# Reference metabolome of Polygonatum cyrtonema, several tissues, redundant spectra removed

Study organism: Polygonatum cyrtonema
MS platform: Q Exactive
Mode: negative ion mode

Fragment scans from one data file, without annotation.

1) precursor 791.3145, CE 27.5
moz:747.3248 | rel_int:100; moz:120.0808 | rel_int:36; moz:253.1344 | rel_int:29; moz:122.0601 | rel_int:23; moz:134.0602 | rel_int:22; moz:624.2558 | rel_int:21; moz:748.3279 | rel_int:21; moz:59.0125 | rel_int:20; moz:279.1141 | rel_int:15; moz:71.0126 | rel_int:13; moz:89.0232 | rel_int:12; moz:238.1106 | rel_int:9; moz:132.0445 | rel_int:9; moz:101.0232 | rel_int:8

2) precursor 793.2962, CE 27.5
moz:116.9274 | rel_int:100; moz:117.0182 | rel_int:10; moz:99.9246 | rel_int:9; moz:117.9275 | rel_int:5; moz:73.0282 | rel_int:5; moz:116.9712 | rel_int:2; moz:99.0076 | rel_int:1

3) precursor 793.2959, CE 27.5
moz:116.9275 | rel_int:100; moz:117.0182 | rel_int:12; moz:99.9246 | rel_int:11; moz:73.0282 | rel_int:7; moz:117.9276 | rel_int:5; moz:116.9711 | rel_int:2; moz:99.0075 | rel_int:1; moz:75.0075 | rel_int:1

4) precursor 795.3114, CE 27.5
moz:116.9275 | rel_int:100; moz:100.0392 | rel_int:10; moz:99.9247 | rel_int:9; moz:117.0182 | rel_int:6; moz:117.9276 | rel_int:5; moz:116.9713 | rel_int:4; moz:73.0282 | rel_int:3; moz:72.0078 | rel_int:2

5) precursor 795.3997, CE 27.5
moz:59.0125 | rel_int:100; moz:141.0160 | rel_int:60; moz:397.1355 | rel_int:11; moz:255.2329 | rel_int:7; moz:337.2359 | rel_int:4; moz:71.0125 | rel_int:3; moz:419.1168 | rel_int:3; moz:437.1277 | rel_int:3; moz:675.3571 | rel_int:2; moz:415.1425 | rel_int:2; moz:100.0391 | rel_int:2; moz:142.0507 | rel_int:1; moz:469.0634 | rel_int:1; moz:89.0230 | rel_int:1

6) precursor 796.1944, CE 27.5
moz:163.0392 | rel_int:100; moz:119.0492 | rel_int:74; moz:138.0187 | rel_int:44; moz:169.0134 | rel_int:19; moz:111.0077 | rel_int:13; moz:143.0340 | rel_int:13; moz:73.0282 | rel_int:6; moz:99.0440 | rel_int:5; moz:97.0283 | rel_int:5; moz:125.0234 | rel_int:5; moz:444.1143 | rel_int:5; moz:164.0426 | rel_int:4; moz:108.0206 | rel_int:3; moz:120.0526 | rel_int:3

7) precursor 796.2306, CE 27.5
moz:324.0513 | rel_int:100; moz:796.2303 | rel_int:48; moz:269.0456 | rel_int:39; moz:204.0297 | rel_int:34; moz:778.2202 | rel_int:33; moz:323.0436 | rel_int:33; moz:301.0352 | rel_int:32; moz:186.0190 | rel_int:31; moz:162.0188 | rel_int:30; moz:341.0534 | rel_int:30; moz:177.0186 | rel_int:28; moz:306.0410 | rel_int:25; moz:151.0028 | rel_int:24; moz:284.0325 | rel_int:20

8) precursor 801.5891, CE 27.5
moz:279.2329 | rel_int:100; moz:280.2362 | rel_int:10

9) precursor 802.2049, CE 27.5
moz:284.0327 | rel_int:100; moz:739.2096 | rel_int:59; moz:255.0298 | rel_int:46; moz:61.9871 | rel_int:42; moz:285.0382 | rel_int:20; moz:227.0345 | rel_int:20; moz:740.2127 | rel_int:11; moz:256.0348 | rel_int:7; moz:151.0030 | rel_int:4; moz:228.0391 | rel_int:2; moz:257.0444 | rel_int:2; moz:283.0248 | rel_int:2; moz:178.9973 | rel_int:1; moz:107.0129 | rel_int:1

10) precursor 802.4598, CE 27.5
moz:61.9870 | rel_int:100

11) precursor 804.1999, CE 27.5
moz:100.0392 | rel_int:100; moz:283.0975 | rel_int:33; moz:111.0077 | rel_int:26; moz:384.1452 | rel_int:21; moz:72.0078 | rel_int:11; moz:428.1353 | rel_int:10; moz:239.1074 | rel_int:8; moz:205.0348 | rel_int:8; moz:71.0126 | rel_int:6; moz:93.0333 | rel_int:6; moz:195.0809 | rel_int:6; moz:187.0240 | rel_int:5; moz:143.0342 | rel_int:5; moz:223.0761 | rel_int:5

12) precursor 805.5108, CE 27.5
moz:291.1966 | rel_int:100; moz:277.2171 | rel_int:14; moz:185.1174 | rel_int:11; moz:121.1013 | rel_int:9; moz:292.1998 | rel_int:8; moz:125.0961 | rel_int:6; moz:197.1180 | rel_int:3; moz:253.0935 | rel_int:2; moz:97.0648 | rel_int:2; moz:278.2204 | rel_int:1; moz:209.1175 | rel_int:1; moz:57.0331 | rel_int:1; moz:211.1334 | rel_int:1; moz:123.0803 | rel_int:1

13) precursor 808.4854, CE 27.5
moz:61.9870 | rel_int:100

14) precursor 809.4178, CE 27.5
moz:665.3755 | rel_int:100; moz:59.0126 | rel_int:58; moz:809.4197 | rel_int:55; moz:71.0126 | rel_int:52; moz:57.0333 | rel_int:47; moz:101.0232 | rel_int:44; moz:647.3638 | rel_int:32; moz:89.0231 | rel_int:26; moz:113.0234 | rel_int:24; moz:85.0282 | rel_int:22; moz:666.3795 | rel_int:17; moz:707.3848 | rel_int:16; moz:61.9871 | rel_int:11; moz:99.0439 | rel_int:11

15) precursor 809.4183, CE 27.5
moz:665.3759 | rel_int:100; moz:59.0125 | rel_int:58; moz:809.4179 | rel_int:51; moz:71.0126 | rel_int:47; moz:57.0333 | rel_int:42; moz:101.0233 | rel_int:42; moz:647.3651 | rel_int:27; moz:89.0232 | rel_int:23; moz:113.0232 | rel_int:19; moz:85.0283 | rel_int:18; moz:666.3799 | rel_int:14; moz:707.3866 | rel_int:12; moz:73.0282 | rel_int:12; moz:125.0235 | rel_int:11

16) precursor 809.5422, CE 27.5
moz:293.2121 | rel_int:100; moz:100.0392 | rel_int:9; moz:294.2154 | rel_int:8; moz:279.2329 | rel_int:7; moz:185.1176 | rel_int:6; moz:125.0961 | rel_int:3; moz:72.0077 | rel_int:2; moz:149.0961 | rel_int:1; moz:197.1171 | rel_int:1; moz:253.0922 | rel_int:1; moz:141.1274 | rel_int:1

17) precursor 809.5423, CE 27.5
moz:295.2277 | rel_int:100; moz:100.0392 | rel_int:16; moz:277.2171 | rel_int:14; moz:195.1382 | rel_int:12; moz:296.2307 | rel_int:10; moz:72.0078 | rel_int:4; moz:278.2218 | rel_int:2; moz:71.0126 | rel_int:1; moz:113.0961 | rel_int:1; moz:211.1337 | rel_int:1; moz:59.0125 | rel_int:1

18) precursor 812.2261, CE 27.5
moz:340.0459 | rel_int:100; moz:177.0187 | rel_int:79; moz:204.0296 | rel_int:79; moz:794.2136 | rel_int:74; moz:322.0361 | rel_int:73; moz:812.2241 | rel_int:65; moz:339.0381 | rel_int:62; moz:676.2100 | rel_int:53; moz:271.0252 | rel_int:46; moz:299.0198 | rel_int:46; moz:702.1913 | rel_int:44; moz:300.0261 | rel_int:33; moz:151.0027 | rel_int:28; moz:357.0487 | rel_int:28

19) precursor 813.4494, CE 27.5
moz:669.4067 | rel_int:100; moz:813.4490 | rel_int:77; moz:57.0333 | rel_int:56; moz:71.0125 | rel_int:48; moz:101.0233 | rel_int:46; moz:59.0126 | rel_int:45; moz:651.3967 | rel_int:34; moz:85.0283 | rel_int:23; moz:670.4097 | rel_int:22; moz:113.0235 | rel_int:18; moz:89.0231 | rel_int:17; moz:125.0235 | rel_int:16; moz:711.4161 | rel_int:15; moz:99.0439 | rel_int:13

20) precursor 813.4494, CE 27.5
moz:669.4067 | rel_int:100; moz:813.4490 | rel_int:77; moz:57.0333 | rel_int:56; moz:71.0125 | rel_int:48; moz:101.0233 | rel_int:46; moz:59.0126 | rel_int:45; moz:651.3967 | rel_int:34; moz:85.0283 | rel_int:23; moz:670.4097 | rel_int:22; moz:113.0235 | rel_int:18; moz:89.0231 | rel_int:17; moz:125.0235 | rel_int:16; moz:711.4161 | rel_int:15; moz:99.0439 | rel_int:13

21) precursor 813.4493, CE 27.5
moz:669.4065 | rel_int:100; moz:813.4494 | rel_int:68; moz:57.0332 | rel_int:52; moz:59.0125 | rel_int:47; moz:101.0232 | rel_int:44; moz:71.0126 | rel_int:39; moz:651.3954 | rel_int:30; moz:113.0233 | rel_int:22; moz:85.0282 | rel_int:19; moz:670.4080 | rel_int:17; moz:711.4163 | rel_int:14; moz:125.0234 | rel_int:13; moz:99.0440 | rel_int:13; moz:73.0282 | rel_int:12

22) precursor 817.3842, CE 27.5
moz:59.0125 | rel_int:100; moz:141.0160 | rel_int:72; moz:397.1358 | rel_int:12; moz:277.2166 | rel_int:8; moz:80.9637 | rel_int:7; moz:70.0193 | rel_int:6; moz:437.1273 | rel_int:5; moz:419.1192 | rel_int:4; moz:359.2209 | rel_int:4; moz:415.1468 | rel_int:4; moz:71.0126 | rel_int:3; moz:101.0234 | rel_int:3; moz:61.9872 | rel_int:2; moz:94.9795 | rel_int:2

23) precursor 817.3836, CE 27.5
moz:59.0125 | rel_int:100; moz:141.0160 | rel_int:56; moz:397.1346 | rel_int:12; moz:277.2169 | rel_int:7; moz:359.2202 | rel_int:4; moz:437.1270 | rel_int:4; moz:419.1188 | rel_int:4; moz:71.0125 | rel_int:2; moz:101.0233 | rel_int:2; moz:697.3428 | rel_int:2; moz:80.9641 | rel_int:2; moz:415.1469 | rel_int:2; moz:89.0234 | rel_int:2; moz:675.3597 | rel_int:1

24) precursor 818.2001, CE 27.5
moz:300.0275 | rel_int:100; moz:271.0248 | rel_int:62; moz:755.2038 | rel_int:58; moz:255.0297 | rel_int:28; moz:301.0323 | rel_int:13; moz:756.2070 | rel_int:12; moz:243.0298 | rel_int:12; moz:272.0292 | rel_int:7; moz:151.0028 | rel_int:5; moz:178.9979 | rel_int:4; moz:227.0340 | rel_int:3; moz:299.0198 | rel_int:3; moz:254.0224 | rel_int:2; moz:226.0267 | rel_int:2

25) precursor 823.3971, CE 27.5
moz:485.1511 | rel_int:100; moz:71.0125 | rel_int:64; moz:89.0232 | rel_int:60; moz:503.1620 | rel_int:44; moz:59.0125 | rel_int:41; moz:277.2174 | rel_int:40; moz:179.0553 | rel_int:32; moz:101.0233 | rel_int:27; moz:113.0234 | rel_int:27; moz:161.0446 | rel_int:19; moz:85.0284 | rel_int:16; moz:87.0075 | rel_int:16; moz:221.0662 | rel_int:15; moz:486.1549 | rel_int:12

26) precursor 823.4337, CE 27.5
moz:661.3806 | rel_int:100; moz:211.1335 | rel_int:41; moz:195.1384 | rel_int:31; moz:425.2910 | rel_int:28; moz:662.3853 | rel_int:18; moz:643.3709 | rel_int:15; moz:407.2803 | rel_int:12; moz:213.1492 | rel_int:12; moz:183.1384 | rel_int:12; moz:59.0125 | rel_int:11; moz:71.0125 | rel_int:7; moz:101.0232 | rel_int:7; moz:377.2677 | rel_int:7; moz:253.0925 | rel_int:7

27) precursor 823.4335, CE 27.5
moz:823.4337 | rel_int:100; moz:211.1335 | rel_int:53; moz:195.1385 | rel_int:28; moz:425.2907 | rel_int:27; moz:183.1386 | rel_int:13; moz:59.0125 | rel_int:13; moz:213.1494 | rel_int:12; moz:71.0125 | rel_int:11; moz:101.0234 | rel_int:7; moz:89.0233 | rel_int:6; moz:377.2697 | rel_int:6; moz:407.2805 | rel_int:4; moz:426.2956 | rel_int:4; moz:315.2684 | rel_int:4

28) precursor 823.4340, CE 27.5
moz:661.3804 | rel_int:100; moz:211.1333 | rel_int:50; moz:823.4328 | rel_int:49; moz:195.1384 | rel_int:37; moz:59.0125 | rel_int:29; moz:425.2902 | rel_int:29; moz:71.0126 | rel_int:21; moz:61.9871 | rel_int:20; moz:101.0230 | rel_int:19; moz:662.3875 | rel_int:19; moz:89.0233 | rel_int:14; moz:643.3753 | rel_int:13; moz:183.1382 | rel_int:10; moz:407.2796 | rel_int:10

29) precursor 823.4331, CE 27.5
moz:823.4335 | rel_int:100; moz:211.1335 | rel_int:49; moz:195.1385 | rel_int:28; moz:425.2913 | rel_int:27; moz:183.1386 | rel_int:14; moz:213.1493 | rel_int:14; moz:59.0125 | rel_int:12; moz:71.0126 | rel_int:10; moz:229.1453 | rel_int:6; moz:377.2702 | rel_int:6; moz:101.0234 | rel_int:5; moz:61.9871 | rel_int:5; moz:407.2809 | rel_int:4; moz:89.0232 | rel_int:4

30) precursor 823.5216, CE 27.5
moz:327.2178 | rel_int:100; moz:277.2173 | rel_int:83; moz:171.1019 | rel_int:42; moz:253.0928 | rel_int:31; moz:309.2072 | rel_int:22; moz:85.0282 | rel_int:13; moz:235.0821 | rel_int:12; moz:328.2218 | rel_int:10; moz:59.0125 | rel_int:9; moz:211.1334 | rel_int:9; moz:278.2210 | rel_int:8; moz:71.0126 | rel_int:8; moz:101.0232 | rel_int:7; moz:89.0232 | rel_int:7

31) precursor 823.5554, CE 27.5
moz:823.5546 | rel_int:100; moz:83.0490 | rel_int:48; moz:243.1710 | rel_int:23; moz:81.0333 | rel_int:19; moz:469.3388 | rel_int:15; moz:225.1602 | rel_int:10; moz:199.1809 | rel_int:9; moz:100.0755 | rel_int:7; moz:353.2076 | rel_int:5; moz:695.5074 | rel_int:5; moz:59.0123 | rel_int:3; moz:61.9868 | rel_int:3; moz:451.3274 | rel_int:3; moz:71.0124 | rel_int:3

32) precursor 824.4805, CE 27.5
moz:100.0393 | rel_int:100; moz:209.1178 | rel_int:74; moz:277.2173 | rel_int:58; moz:72.0078 | rel_int:29; moz:227.1285 | rel_int:13; moz:71.0125 | rel_int:10; moz:278.2201 | rel_int:5; moz:253.0930 | rel_int:5; moz:210.1212 | rel_int:4; moz:445.2084 | rel_int:4; moz:235.0819 | rel_int:3; moz:61.9870 | rel_int:2; moz:59.0124 | rel_int:2; moz:83.0489 | rel_int:2

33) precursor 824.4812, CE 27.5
moz:100.0392 | rel_int:100; moz:277.2172 | rel_int:65; moz:209.1177 | rel_int:45; moz:72.0078 | rel_int:29; moz:71.0126 | rel_int:9; moz:227.1286 | rel_int:9; moz:278.2209 | rel_int:7; moz:253.0929 | rel_int:6; moz:235.0819 | rel_int:5; moz:210.1206 | rel_int:3; moz:513.3074 | rel_int:2; moz:101.0427 | rel_int:2; moz:101.0233 | rel_int:1; moz:59.0125 | rel_int:1

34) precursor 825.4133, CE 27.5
moz:681.3704 | rel_int:100; moz:59.0126 | rel_int:85; moz:825.4126 | rel_int:79; moz:71.0126 | rel_int:60; moz:101.0233 | rel_int:49; moz:89.0233 | rel_int:30; moz:663.3597 | rel_int:29; moz:113.0234 | rel_int:24; moz:85.0283 | rel_int:21; moz:305.1236 | rel_int:14; moz:682.3740 | rel_int:13; moz:723.3815 | rel_int:13; moz:73.0282 | rel_int:13; moz:99.0441 | rel_int:12

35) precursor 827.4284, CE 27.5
moz:683.3861 | rel_int:100; moz:827.4279 | rel_int:98; moz:59.0125 | rel_int:60; moz:71.0126 | rel_int:53; moz:101.0233 | rel_int:46; moz:665.3773 | rel_int:31; moz:89.0232 | rel_int:27; moz:85.0283 | rel_int:19; moz:113.0234 | rel_int:19; moz:359.2809 | rel_int:15; moz:684.3908 | rel_int:14; moz:125.0234 | rel_int:14; moz:725.3951 | rel_int:13; moz:99.0440 | rel_int:12

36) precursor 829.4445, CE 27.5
moz:685.4002 | rel_int:100; moz:829.4439 | rel_int:97; moz:59.0125 | rel_int:55; moz:101.0232 | rel_int:51; moz:71.0126 | rel_int:46; moz:667.3890 | rel_int:36; moz:85.0282 | rel_int:22; moz:89.0232 | rel_int:21; moz:113.0232 | rel_int:20; moz:361.2956 | rel_int:19; moz:686.4008 | rel_int:16; moz:727.4089 | rel_int:15; moz:125.0236 | rel_int:14; moz:99.0441 | rel_int:12

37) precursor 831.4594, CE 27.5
moz:831.4586 | rel_int:100; moz:59.0125 | rel_int:69; moz:71.0126 | rel_int:61; moz:89.0232 | rel_int:36; moz:101.0232 | rel_int:32; moz:651.3957 | rel_int:24; moz:113.0234 | rel_int:20; moz:85.0282 | rel_int:18; moz:669.4077 | rel_int:13; moz:119.0341 | rel_int:9; moz:72.9918 | rel_int:8; moz:73.0282 | rel_int:8; moz:83.0125 | rel_int:7; moz:95.0124 | rel_int:5

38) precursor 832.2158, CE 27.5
moz:769.2194 | rel_int:100; moz:61.9870 | rel_int:85; moz:314.0431 | rel_int:69; moz:299.0197 | rel_int:63; moz:770.2231 | rel_int:27; moz:271.0245 | rel_int:27; moz:243.0296 | rel_int:24; moz:315.0494 | rel_int:18; moz:300.0255 | rel_int:11; moz:285.0404 | rel_int:8; moz:255.0299 | rel_int:6; moz:151.0028 | rel_int:6; moz:199.0398 | rel_int:5; moz:227.0340 | rel_int:4

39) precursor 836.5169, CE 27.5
moz:61.9871 | rel_int:100

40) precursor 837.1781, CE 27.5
moz:96.9589 | rel_int:100; moz:284.0325 | rel_int:4; moz:79.9561 | rel_int:3; moz:739.2083 | rel_int:3; moz:255.0297 | rel_int:2; moz:227.0351 | rel_int:1

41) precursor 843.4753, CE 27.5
moz:213.1491 | rel_int:100; moz:249.1858 | rel_int:38; moz:397.1349 | rel_int:34; moz:71.0125 | rel_int:13; moz:195.1385 | rel_int:12; moz:59.0125 | rel_int:12; moz:183.1383 | rel_int:11; moz:415.1460 | rel_int:11; moz:101.0232 | rel_int:10; moz:89.0232 | rel_int:9; moz:214.1523 | rel_int:6; moz:113.0233 | rel_int:6; moz:235.0822 | rel_int:5; moz:161.0445 | rel_int:4

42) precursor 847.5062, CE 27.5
moz:213.1491 | rel_int:100; moz:253.2172 | rel_int:58; moz:397.1349 | rel_int:37; moz:71.0126 | rel_int:14; moz:59.0125 | rel_int:13; moz:183.1383 | rel_int:13; moz:101.0233 | rel_int:12; moz:195.1385 | rel_int:11; moz:415.1462 | rel_int:11; moz:89.0231 | rel_int:10; moz:113.0233 | rel_int:7; moz:214.1525 | rel_int:6; moz:125.0234 | rel_int:5; moz:235.0818 | rel_int:5

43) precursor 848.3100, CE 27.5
moz:111.0077 | rel_int:100; moz:173.0083 | rel_int:76; moz:442.2712 | rel_int:61; moz:197.0965 | rel_int:60; moz:85.0282 | rel_int:48; moz:398.2810 | rel_int:26; moz:129.0184 | rel_int:23; moz:200.1764 | rel_int:20; moz:486.2624 | rel_int:13; moz:154.9982 | rel_int:11; moz:182.0735 | rel_int:9; moz:443.2712 | rel_int:8; moz:205.0340 | rel_int:8; moz:72.9917 | rel_int:6

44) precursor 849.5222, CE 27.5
moz:213.1492 | rel_int:100; moz:255.2330 | rel_int:43; moz:397.1352 | rel_int:29; moz:71.0126 | rel_int:12; moz:195.1384 | rel_int:12; moz:183.1385 | rel_int:12; moz:59.0125 | rel_int:11; moz:89.0232 | rel_int:11; moz:101.0233 | rel_int:9; moz:415.1462 | rel_int:9; moz:113.0234 | rel_int:6; moz:379.1244 | rel_int:6; moz:214.1526 | rel_int:5; moz:235.0826 | rel_int:5

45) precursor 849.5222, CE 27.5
moz:213.1493 | rel_int:100; moz:255.2329 | rel_int:51; moz:397.1354 | rel_int:39; moz:71.0126 | rel_int:15; moz:59.0126 | rel_int:13; moz:195.1385 | rel_int:11; moz:89.0232 | rel_int:10; moz:101.0233 | rel_int:10; moz:183.1384 | rel_int:10; moz:415.1464 | rel_int:10; moz:379.1240 | rel_int:6; moz:113.0234 | rel_int:6; moz:125.0235 | rel_int:5; moz:214.1525 | rel_int:5

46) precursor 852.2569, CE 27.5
moz:751.2091 | rel_int:100; moz:296.0327 | rel_int:56; moz:268.0374 | rel_int:34; moz:239.0344 | rel_int:33; moz:297.0392 | rel_int:19; moz:267.0294 | rel_int:18; moz:752.2098 | rel_int:18; moz:739.2103 | rel_int:13; moz:269.0455 | rel_int:11; moz:240.0411 | rel_int:9; moz:163.0026 | rel_int:7; moz:211.0392 | rel_int:6; moz:284.0337 | rel_int:6; moz:241.0511 | rel_int:4

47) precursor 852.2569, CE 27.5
moz:751.2094 | rel_int:100; moz:267.0298 | rel_int:71; moz:296.0325 | rel_int:69; moz:268.0369 | rel_int:22; moz:295.0246 | rel_int:21; moz:752.2147 | rel_int:18; moz:297.0379 | rel_int:12; moz:269.0447 | rel_int:10; moz:239.0346 | rel_int:7; moz:240.0428 | rel_int:5; moz:195.0443 | rel_int:4; moz:211.0391 | rel_int:4; moz:199.0391 | rel_int:4; moz:176.0103 | rel_int:3

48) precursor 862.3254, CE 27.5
moz:197.0966 | rel_int:100; moz:442.2711 | rel_int:96; moz:111.0077 | rel_int:56; moz:398.2811 | rel_int:52; moz:200.1762 | rel_int:34; moz:486.2611 | rel_int:19; moz:187.0241 | rel_int:16; moz:182.0730 | rel_int:15; moz:443.2744 | rel_int:13; moz:143.0340 | rel_int:12; moz:205.0348 | rel_int:9; moz:198.0998 | rel_int:8; moz:112.0757 | rel_int:7; moz:399.2846 | rel_int:7

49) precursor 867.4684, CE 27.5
moz:867.4683 | rel_int:100; moz:293.1873 | rel_int:39; moz:74.0235 | rel_int:31; moz:277.2172 | rel_int:26; moz:833.4805 | rel_int:24; moz:97.0393 | rel_int:8; moz:275.1772 | rel_int:6; moz:96.0318 | rel_int:5; moz:71.0125 | rel_int:5; moz:834.4843 | rel_int:5; moz:101.0232 | rel_int:4; moz:294.1901 | rel_int:4; moz:61.9869 | rel_int:3; moz:232.1346 | rel_int:3

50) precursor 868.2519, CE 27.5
moz:767.2039 | rel_int:100; moz:283.0248 | rel_int:66; moz:312.0277 | rel_int:65; moz:256.0381 | rel_int:18; moz:768.2106 | rel_int:16; moz:267.0305 | rel_int:16; moz:284.0312 | rel_int:14; moz:311.0202 | rel_int:12; moz:211.0397 | rel_int:9; moz:313.0339 | rel_int:8; moz:228.0428 | rel_int:7; moz:255.0293 | rel_int:6; moz:163.0035 | rel_int:4; moz:176.0102 | rel_int:4

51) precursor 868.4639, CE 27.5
moz:306.0766 | rel_int:100; moz:143.0453 | rel_int:36; moz:128.0343 | rel_int:31; moz:272.0889 | rel_int:20; moz:74.0235 | rel_int:13; moz:254.0780 | rel_int:10; moz:99.0553 | rel_int:10; moz:160.0065 | rel_int:9; moz:179.0456 | rel_int:8; moz:210.0881 | rel_int:8; moz:288.0661 | rel_int:7; moz:307.0795 | rel_int:6; moz:86.0235 | rel_int:5; moz:177.0334 | rel_int:4

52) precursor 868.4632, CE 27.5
moz:306.0767 | rel_int:100; moz:143.0453 | rel_int:37; moz:128.0343 | rel_int:31; moz:272.0890 | rel_int:20; moz:74.0235 | rel_int:13; moz:99.0551 | rel_int:11; moz:254.0782 | rel_int:10; moz:160.0065 | rel_int:10; moz:179.0459 | rel_int:8; moz:210.0877 | rel_int:8; moz:288.0668 | rel_int:8; moz:307.0777 | rel_int:5; moz:86.0235 | rel_int:4; moz:153.0660 | rel_int:4

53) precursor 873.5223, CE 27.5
moz:213.1493 | rel_int:100; moz:279.2331 | rel_int:62; moz:397.1353 | rel_int:41; moz:71.0126 | rel_int:16; moz:101.0233 | rel_int:13; moz:89.0232 | rel_int:12; moz:183.1385 | rel_int:11; moz:415.1461 | rel_int:11; moz:195.1386 | rel_int:11; moz:113.0234 | rel_int:7; moz:214.1527 | rel_int:6; moz:280.2363 | rel_int:6; moz:161.0448 | rel_int:5; moz:235.0822 | rel_int:5

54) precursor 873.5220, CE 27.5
moz:213.1491 | rel_int:100; moz:279.2329 | rel_int:50; moz:397.1351 | rel_int:33; moz:183.1384 | rel_int:12; moz:195.1384 | rel_int:11; moz:71.0126 | rel_int:11; moz:415.1458 | rel_int:11; moz:89.0232 | rel_int:10; moz:101.0233 | rel_int:10; moz:214.1526 | rel_int:6; moz:113.0232 | rel_int:6; moz:125.0234 | rel_int:5; moz:235.0822 | rel_int:4; moz:161.0447 | rel_int:4

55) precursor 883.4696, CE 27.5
moz:175.0240 | rel_int:100; moz:115.0026 | rel_int:52; moz:87.0075 | rel_int:33; moz:71.0125 | rel_int:17; moz:277.2174 | rel_int:16; moz:157.0135 | rel_int:11; moz:111.0078 | rel_int:9; moz:821.4656 | rel_int:8; moz:83.0127 | rel_int:7; moz:139.0028 | rel_int:6; moz:765.4439 | rel_int:6; moz:241.1448 | rel_int:5; moz:779.4568 | rel_int:4; moz:235.1699 | rel_int:3

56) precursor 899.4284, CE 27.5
moz:839.4072 | rel_int:100; moz:71.0126 | rel_int:65; moz:101.0232 | rel_int:43; moz:85.0282 | rel_int:27; moz:677.3533 | rel_int:27; moz:113.0233 | rel_int:24; moz:840.4105 | rel_int:19; moz:73.0282 | rel_int:18; moz:89.0232 | rel_int:16; moz:161.0447 | rel_int:16; moz:119.0339 | rel_int:9; moz:125.0238 | rel_int:8; moz:83.0125 | rel_int:7; moz:515.2990 | rel_int:7

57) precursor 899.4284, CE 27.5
moz:839.4067 | rel_int:100; moz:71.0125 | rel_int:56; moz:101.0232 | rel_int:36; moz:85.0282 | rel_int:24; moz:113.0233 | rel_int:21; moz:840.4100 | rel_int:19; moz:73.0282 | rel_int:17; moz:677.3547 | rel_int:16; moz:89.0232 | rel_int:15; moz:161.0447 | rel_int:14; moz:515.3020 | rel_int:8; moz:83.0125 | rel_int:7; moz:323.0981 | rel_int:6; moz:99.0075 | rel_int:6

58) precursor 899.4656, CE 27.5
moz:99.0440 | rel_int:100; moz:71.0126 | rel_int:67; moz:719.4019 | rel_int:65; moz:101.0232 | rel_int:59; moz:125.0233 | rel_int:58; moz:617.3691 | rel_int:54; moz:89.0232 | rel_int:52; moz:575.3576 | rel_int:36; moz:113.0233 | rel_int:22; moz:657.3985 | rel_int:18; moz:85.0283 | rel_int:16; moz:119.0339 | rel_int:14; moz:179.0556 | rel_int:13; moz:720.4068 | rel_int:13

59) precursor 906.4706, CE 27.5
moz:223.2659 | rel_int:100; moz:560.5864 | rel_int:97; moz:89.0033 | rel_int:83; moz:75.0073 | rel_int:76

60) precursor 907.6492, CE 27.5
moz:229.1441 | rel_int:100; moz:677.4968 | rel_int:34; moz:211.1335 | rel_int:7; moz:678.5001 | rel_int:7; moz:230.1475 | rel_int:6; moz:83.0490 | rel_int:2; moz:127.1118 | rel_int:2; moz:171.1019 | rel_int:2; moz:225.1604 | rel_int:2; moz:209.1175 | rel_int:2; moz:167.1433 | rel_int:2; moz:451.3304 | rel_int:1; moz:125.0960 | rel_int:1; moz:183.1380 | rel_int:1
